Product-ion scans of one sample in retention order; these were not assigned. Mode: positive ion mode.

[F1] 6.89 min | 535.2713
295.1700:100 313.1788:44 267.1736:38 296.1681:36 535.2711:22 225.1283:21 253.1202:18 249.1624:18 105.0326:18 83.0501:17 285.1841:13 314.1896:12 277.1547:11 295.2005:11 209.1256:10 211.1093:9 255.1307:9 278.1613:9 135.0809:8 279.1715:8 237.1263:8 251.1710:8 251.1352:7 201.1017:7 271.1460:7 417.2084:7 286.1813:7 187.1045:7

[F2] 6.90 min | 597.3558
295.1708:100 313.1789:46 277.1596:42 597.3510:38 296.1700:30 267.1706:28 225.1276:20 314.1885:20 249.1649:16 473.1624:16 339.1660:14 285.1896:13 159.0819:12 187.1078:12 185.0918:12 278.1568:11 105.0309:11 199.1097:11 147.0847:10 123.0794:10 83.0468:9 595.2018:9 83.0595:9 131.0847:8 474.1736:8 395.2324:8 211.1099:8 355.1793:8

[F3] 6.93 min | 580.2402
457.1987:100 458.2007:33 335.1606:29 580.2362:15 336.1629:8 459.2080:5

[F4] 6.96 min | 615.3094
295.1656:100 457.2086:47 313.1790:44 557.2500:44 277.1599:42 105.0341:35 296.1802:35 296.1685:33 267.1720:33 285.1797:25 187.0731:20 314.1789:18 613.3129:17 159.0794:15 553.2965:15 89.0592:15 207.1077:14 249.1614:14 133.0876:12 399.2046:11 554.2731:11 199.1116:10 227.1042:10 417.2036:10 189.1270:9 253.1219:9 171.1167:9 285.2083:9

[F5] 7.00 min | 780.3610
105.0330:100 311.1625:95 433.2003:51 293.1538:46 283.1677:43 493.2242:30 329.1740:27 415.1910:25 265.1556:24 581.2668:21 703.3086:21 615.2519:21 616.2668:19 521.2518:16 312.1674:15 451.2087:14 555.2377:13 434.2016:13 405.2058:11 685.3022:11 704.3165:10 371.1837:10 582.2784:10 416.1933:10 284.1768:9 353.1727:9 294.1568:9 189.1256:8

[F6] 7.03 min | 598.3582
295.1672:100 296.1724:38 149.0951:38 267.1697:36 457.2033:34 313.1779:28 314.1881:28 598.3517:24 237.1293:20 278.1591:18 239.1593:18 268.1920:17 277.1514:14 339.1697:14 123.0860:14 277.1714:12 235.1123:11 458.2042:11 161.0978:11 159.0791:11 201.0916:11 211.1484:10 338.1756:10 191.1064:10 225.0910:9 239.1022:9 299.1655:8 211.1096:8

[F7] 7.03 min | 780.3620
105.0338:100 311.1638:83 433.2004:49 283.1691:48 293.1522:44 329.1715:32 493.2176:29 615.2615:29 265.1567:26 581.2730:26 703.3112:26 371.1823:19 312.1684:18 555.2381:18 521.2558:18 415.1900:17 434.2030:15 494.2272:12 405.2050:12 451.2090:11 387.2010:10 294.1521:9 704.3228:8 237.1620:8 685.3021:8 106.0390:8 266.1642:7 475.2105:7

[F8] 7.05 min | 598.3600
295.1679:100 313.1772:39 296.1696:35 457.1955:31 267.1747:29 314.1789:17 145.0258:17 277.1506:16 173.0945:14 105.0695:14 105.0341:12 159.0834:12 239.1055:11 249.1590:11 268.1700:11 315.1896:11 226.1275:10 339.1678:9 149.0910:8 102.0929:8 129.0736:8 107.0491:8 418.2147:7 253.1203:7 254.1503:7 278.1540:7 461.2344:7 297.1725:6

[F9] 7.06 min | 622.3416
88.0762:100 561.2776:26 562.2818:10 295.1655:8 395.1806:8 89.0788:6 557.2542:5

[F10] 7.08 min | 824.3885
105.0335:100 295.1677:89 625.2983:49 417.2045:45 277.1553:45 313.1808:39 477.2224:37 355.1897:33 565.2763:25 267.1721:25 296.1716:23 259.1344:20 337.1778:20 109.1010:19 399.1963:18 373.1998:18 505.2599:16 459.2137:16 626.3005:16 747.3392:15 418.2087:14 383.2220:13 435.2199:13 478.2297:10 356.1936:10 537.2437:9 443.2464:9 599.2566:9

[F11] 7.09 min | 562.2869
395.1821:100 562.2845:78 396.1862:26 335.1599:8 441.1993:8 295.1673:6 501.2593:6 149.0982:4

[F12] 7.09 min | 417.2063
417.2049:100 105.0360:13 183.1009:13 201.1213:12 137.0978:8 267.1851:7 163.1158:6 131.0776:6 296.1680:6 295.1678:6 291.9359:6 415.2469:6 201.1678:5 220.9380:5 227.1418:5 315.1910:4 155.1860:4 269.1797:4 149.0172:4 113.1348:4 175.1053:4 298.8834:4 313.2383:4 356.2516:4 307.2983:4 223.1210:4 233.1944:4 243.1211:4

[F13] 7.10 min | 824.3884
295.1674:100 105.0334:81 625.2992:55 417.2040:48 477.2284:44 277.1575:43 355.1900:42 313.1783:42 565.2797:28 267.1750:27 259.1332:25 626.3043:25 296.1697:20 337.1784:18 399.1921:18 459.2149:18 747.3379:16 373.2032:16 505.2594:15 418.2069:15 537.2485:15 435.2150:13 478.2308:13 547.2676:11 599.2646:11 383.2227:11 659.2782:10 607.2888:10

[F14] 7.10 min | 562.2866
395.1816:100 562.2839:78 396.1864:22 335.1599:9 441.2003:8 395.2439:5 267.1718:5 501.2636:5 295.1688:4

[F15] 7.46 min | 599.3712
295.1665:100 313.1751:26 124.0368:25 267.1723:21 281.1933:16 123.0806:15 249.1613:15 107.0855:14 436.2158:13 135.0800:12 213.1322:12 355.1857:12 238.1726:12 155.0829:11 159.0778:11 201.0818:11 299.2008:11 187.1118:11 277.1635:10 191.1058:10 239.1043:10 171.1178:10 313.2221:10 145.0997:10 418.2072:10 237.1297:10 171.0760:10 183.1149:10

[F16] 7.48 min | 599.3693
295.1679:100 313.1726:35 267.1747:35 124.0375:32 105.0331:20 237.1280:18 277.1555:17 161.0961:15 199.1092:13 229.1216:13 221.1357:13 281.1877:12 239.1756:12 225.1301:12 443.2190:11 149.0591:11 149.0904:11 227.0993:11 418.2040:10 599.3649:10 163.1148:10 95.0499:10 201.0878:10 252.1551:10 339.1790:9 119.0859:9 177.0897:9 203.1012:9

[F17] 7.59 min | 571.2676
457.1983:100 571.2639:58 458.1966:26 335.1606:19 295.1684:6 336.1654:6 459.2080:5 473.1935:5 313.1792:4

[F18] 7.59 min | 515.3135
313.1768:100 314.1793:63 513.2874:47 251.1357:33 295.1667:26 296.1703:23 225.1287:22 277.1522:18 191.1046:16 133.0826:16 123.0791:14 123.0956:10 215.1056:10 497.2879:9 253.1279:9 313.2294:9 135.1207:8 88.0769:8 158.1041:8 237.1297:8 95.0877:8 107.1066:8 267.1668:8 173.0619:8 137.1036:7 212.1102:7 173.0959:7 454.0639:7

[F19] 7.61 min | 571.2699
457.1966:100 571.2642:58 458.1991:28 335.1605:26 295.1644:6 336.1628:6 459.2036:5 267.1703:4

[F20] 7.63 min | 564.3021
395.1821:100 564.3000:99 295.1671:27 396.1856:27 313.1789:24 335.1606:14 267.1735:11 97.0640:7 417.2045:6 277.1568:5 503.2799:5 191.1038:5 336.1703:5 151.1132:4

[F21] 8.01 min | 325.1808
107.0490:100 149.0965:73 177.0905:26 150.0985:15 79.0532:5

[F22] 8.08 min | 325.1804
107.0490:100 149.0950:94 177.0887:24 150.0987:16 325.1770:6 108.0525:5

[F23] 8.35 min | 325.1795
149.0960:100 107.0491:97 177.0892:14 159.0779:8 108.0527:6

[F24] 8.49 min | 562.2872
395.1821:100 562.2849:59 335.1609:58 396.1841:24 501.2600:16 336.1647:15 502.2628:5 503.2739:5 307.1646:4 313.1752:4

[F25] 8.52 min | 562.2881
395.1824:100 562.2836:63 335.1617:62 396.1855:22 501.2600:19 336.1666:13 503.2680:5 307.1674:5 337.1731:4

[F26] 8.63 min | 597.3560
295.1662:100 296.1741:90 597.3473:61 499.2162:35 267.1742:33 314.1818:31 439.1966:30 313.1761:29 105.0313:22 197.1262:19 102.0905:18 185.1038:17 211.1107:15 159.0793:15 239.1033:15 183.0719:15 225.1253:12 317.1505:12 226.0852:11 165.0604:11 500.2086:10 215.1087:10 167.1458:10 134.0923:9 289.1573:9 160.0901:9 283.2820:9 298.2292:9

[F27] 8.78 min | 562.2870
395.1812:100 562.2830:61 335.1601:60 396.1865:30 501.2587:17 336.1635:13 502.2658:6 397.1884:4

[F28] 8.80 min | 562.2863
395.1815:100 562.2845:60 335.1610:56 396.1859:28 501.2577:17 336.1651:12 502.2634:5

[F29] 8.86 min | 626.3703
88.0763:100 313.1783:62 295.1678:16 314.1846:14 89.0789:6 149.0957:5

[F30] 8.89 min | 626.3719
88.0762:100 313.1786:59 314.1816:17 295.1660:8 89.0785:5

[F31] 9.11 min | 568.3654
88.0760:100 503.2769:15 315.1938:13 297.1831:8 89.0776:6 337.1731:5

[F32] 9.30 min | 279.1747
279.1748:100 149.0238:50 233.1335:41 209.1303:20 237.1231:16 91.0538:14 251.1713:13 150.0246:10 261.1661:10 195.1168:10 223.1052:8 264.1453:8 209.1018:7 236.1623:7 105.0705:6 218.1066:6 181.1002:6 191.0840:6 234.1269:6 237.1569:5 231.1119:5 223.1493:5 179.0891:5 221.1445:5 209.1561:4 118.0785:4 236.1188:4 155.0858:4

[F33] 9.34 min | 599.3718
295.1654:100 501.2570:58 229.1196:52 296.1713:44 267.1712:33 107.0504:30 355.1907:26 249.1603:22 277.1635:17 335.1618:17 253.1213:16 119.0858:14 313.1785:13 149.0918:13 297.1805:13 599.3723:12 278.1595:12 314.1768:11 268.1733:11 231.1243:11 159.0803:11 279.1640:9 150.0981:9 211.1075:9 179.0697:8 187.1057:8 503.2809:8 225.1212:7

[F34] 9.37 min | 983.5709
503.2773:100 504.2792:25 337.1762:14

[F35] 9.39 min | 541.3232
279.1736:100 313.1786:57 149.0959:26 297.1836:24 280.1766:24 237.1264:20 295.1679:15 269.1884:14 314.1819:11 251.1775:11 523.3033:9 107.0489:9 197.0947:8 195.1154:8 209.1312:7 251.1420:6 267.1730:6 151.1109:5 298.1861:5 223.1103:4

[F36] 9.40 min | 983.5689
503.2773:100 504.2797:28 337.1771:15 505.2814:4

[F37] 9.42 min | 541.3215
279.1738:100 313.1792:82 149.0956:25 280.1770:25 541.3145:24 297.1840:23 237.1263:20 295.1689:20 314.1818:18 269.1891:14 251.1781:11 107.0490:10 251.1414:9 267.1739:9 195.1163:8 151.1114:8 209.1316:8 523.3060:7 197.0953:7 277.1586:6 225.1262:5 249.1624:5 298.1869:5 207.1159:4 211.1099:4 223.1113:4

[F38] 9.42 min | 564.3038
395.1814:100 564.3015:58 503.2745:54 335.1614:48 396.1847:25 504.2771:22 337.1762:19 336.1659:12 307.1667:5 338.1788:4

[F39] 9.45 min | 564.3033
395.1820:100 564.2990:66 335.1605:59 396.1852:29 503.2759:28 336.1640:12 504.2815:10 337.1752:7 307.1682:6

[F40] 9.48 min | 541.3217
279.1734:100 313.1790:35 297.1830:23 149.0955:23 280.1765:22 237.1261:19 269.1892:14 107.0490:12 541.3160:10 251.1779:10 523.3049:9 295.1674:9 314.1824:8 209.1309:7 195.1159:7 197.0956:7 298.1857:5

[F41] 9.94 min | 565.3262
505.2897:100 337.1757:41 506.2936:32 338.1793:6 507.2932:6

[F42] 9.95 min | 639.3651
505.2872:100 337.1767:50 506.2943:47 277.1499:23 149.0988:22 107.0486:19 295.1744:17 620.4092:14 272.9125:12 155.0593:12 313.1798:12 211.0143:11 143.1126:11 243.1329:10 269.1848:10 213.2144:10 129.0643:10 297.2029:10 207.1080:10 158.8722:9 336.2741:9 578.2184:9 249.1677:9 113.1071:9 227.1381:9 161.0545:8 315.2658:8 336.1611:8

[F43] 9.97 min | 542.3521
279.1727:100 280.1747:22 297.1821:19 237.1259:19 151.1114:15 269.1890:10 251.1782:10 197.0940:7 209.1304:7 525.3180:6 195.1152:5 223.1098:5 298.1874:5 237.1601:4

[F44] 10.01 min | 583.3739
280.1534:100 354.2249:75 336.2173:63 279.1756:45 262.1415:29 396.2314:28 295.1664:20 278.1334:18 221.1272:16 334.2129:16 337.2214:14 102.0904:14 277.1556:14 352.2167:12 381.1748:12 183.1241:10 177.1099:10 279.1311:10 237.1425:9 251.1734:9 235.1442:8 355.2273:8 283.2617:8 298.1632:8 322.1508:8 521.3730:8 195.1005:7 234.1415:7

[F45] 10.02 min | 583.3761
280.1564:100 354.2271:52 336.2152:41 279.1732:35 396.2294:29 298.1651:12 278.1367:11 283.2649:10 267.1817:9 262.1402:9 508.3589:8 395.2108:8 221.1325:7 238.1320:6 100.1077:6 222.1385:6 237.1282:6 297.1609:6 295.1659:6 355.1975:6 151.1136:6 260.1304:5 313.1790:5 251.1759:5 583.3782:5 195.1089:5 337.1955:5 281.1311:4

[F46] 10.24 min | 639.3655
295.1701:100 639.3611:72 517.2332:44 337.1788:36 518.2515:22 362.3015:21 121.0649:18 73.0285:16 279.1708:16 88.0733:15 135.0078:15 191.1395:15 125.0317:14 313.1912:14 505.3010:14 313.1665:13 355.1981:13 506.2871:13 269.1823:13 425.8442:13 203.1086:13 540.2094:13 181.1033:12 411.8778:12 294.1581:12 416.0176:12 422.1561:12 253.1567:11

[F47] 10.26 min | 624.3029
501.2602:100 502.2639:35 335.1616:23 624.3013:16 457.1965:15 503.2662:6 336.1631:5 458.1975:4

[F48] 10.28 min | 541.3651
279.1681:100 313.1779:46 297.1757:35 225.0771:34 299.1933:26 151.1083:26 237.1265:25 269.1851:24 225.1405:23 298.1874:23 525.3257:19 300.2061:17 177.1104:16 107.0986:16 195.1235:16 280.1683:16 229.1346:15 281.1766:15 281.1956:14 539.3134:14 131.0893:14 264.1205:14 206.0715:13 339.1844:13 109.0681:13 243.1398:13 378.9920:13 307.1870:12

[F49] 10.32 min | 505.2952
505.2899:100 337.1764:44 338.1790:11 191.1030:3 339.1865:2

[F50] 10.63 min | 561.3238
295.1671:100 149.0950:81 211.1103:46 107.0479:34 277.1545:32 267.1747:25 561.3193:22 249.1595:21 311.1579:20 395.2153:18 83.0495:16 296.1715:15 253.1255:9 197.1324:7 150.0995:7 353.1743:7 313.1754:6 211.1474:6 209.1278:6 213.1205:6 278.1674:6 229.1201:6 239.1798:5 119.0823:5 235.1523:5 199.1091:5 196.0864:5 173.0957:4

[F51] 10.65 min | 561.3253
149.0961:100 295.1691:90 107.0495:61 277.1568:48 211.1109:44 249.1623:31 267.1736:31 561.3189:26 213.1259:25 311.1599:21 83.0486:17 296.1716:15 395.2175:15 313.1760:13 225.1249:11 137.0944:10 253.1189:10 212.1116:9 278.1709:9 108.0542:7 250.1628:7 235.1071:7 211.1409:7 173.0949:6 461.2629:6 239.1327:6 95.0515:6 377.2150:6

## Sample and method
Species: Euphorbia peplus
Mass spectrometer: Maxis II q-TOF
Preparation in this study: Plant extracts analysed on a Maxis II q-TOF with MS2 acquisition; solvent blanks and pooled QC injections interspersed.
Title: Various plant parts
